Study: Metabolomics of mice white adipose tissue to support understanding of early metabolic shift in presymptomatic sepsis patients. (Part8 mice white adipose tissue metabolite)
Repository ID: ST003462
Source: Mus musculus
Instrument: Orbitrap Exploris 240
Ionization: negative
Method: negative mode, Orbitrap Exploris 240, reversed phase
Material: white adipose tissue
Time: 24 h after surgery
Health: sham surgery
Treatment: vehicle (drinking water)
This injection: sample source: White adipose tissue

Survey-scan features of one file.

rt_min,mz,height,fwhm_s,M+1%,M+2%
2.30,133.907,1.0e5,4,-,-
2.36,133.907,1.1e5,3,-,-
2.36,218.867,3.4e4,17,-,-
2.36,117.929,3.4e4,30,-,-
2.39,104.929,3.8e4,201,-,-
2.39,216.870,3.7e4,27,-,-
2.39,217.871,2.8e4,8,-,-
2.40,161.926,3.0e4,45,-,-
2.43,267.848,3.5e4,112,-,-
2.43,248.887,3.2e4,6,-,-
2.45,159.869,5.4e4,12,-,-
2.45,275.880,4.5e4,113,-,-
2.45,334.838,3.7e4,9,-,-
2.45,153.900,3.6e4,6,-,-
2.45,416.797,3.0e4,29,-,-
2.45,138.860,2.8e4,5,-,-
2.46,128.878,6.9e4,6,-,-
2.46,344.866,6.8e4,24,14,-
2.46,187.861,6.4e4,6,-,-
2.46,210.885,3.3e4,6,-,-
2.46,212.882,3.0e4,6,-,-
2.47,221.842,1.3e5,113,-,-
2.47,164.836,7.1e4,7,-,-
2.47,183.848,4.3e4,7,-,-
2.47,197.890,4.0e4,6,-,-
2.47,189.858,3.8e4,6,-,-
2.48,178.880,3.3e4,7,-,-
2.49,111.020,9.0e4,5,-,-
2.49,265.851,5.3e4,59,-,-
2.49,223.839,3.3e4,15,-,-
2.52,123.878,1.1e5,112,-,-
2.52,255.861,2.9e4,10,-,-
2.53,252.916,7.4e4,112,-,-
2.53,119.908,5.5e4,4,-,-
2.53,101.934,2.8e4,4,-,-
2.59,217.871,3.2e4,6,-,-
2.59,134.895,2.8e4,3,-,-
2.61,290.874,3.2e4,4,-,-
2.62,128.035,1.4e5,4,-,-
2.62,252.900,7.7e4,5,-,-
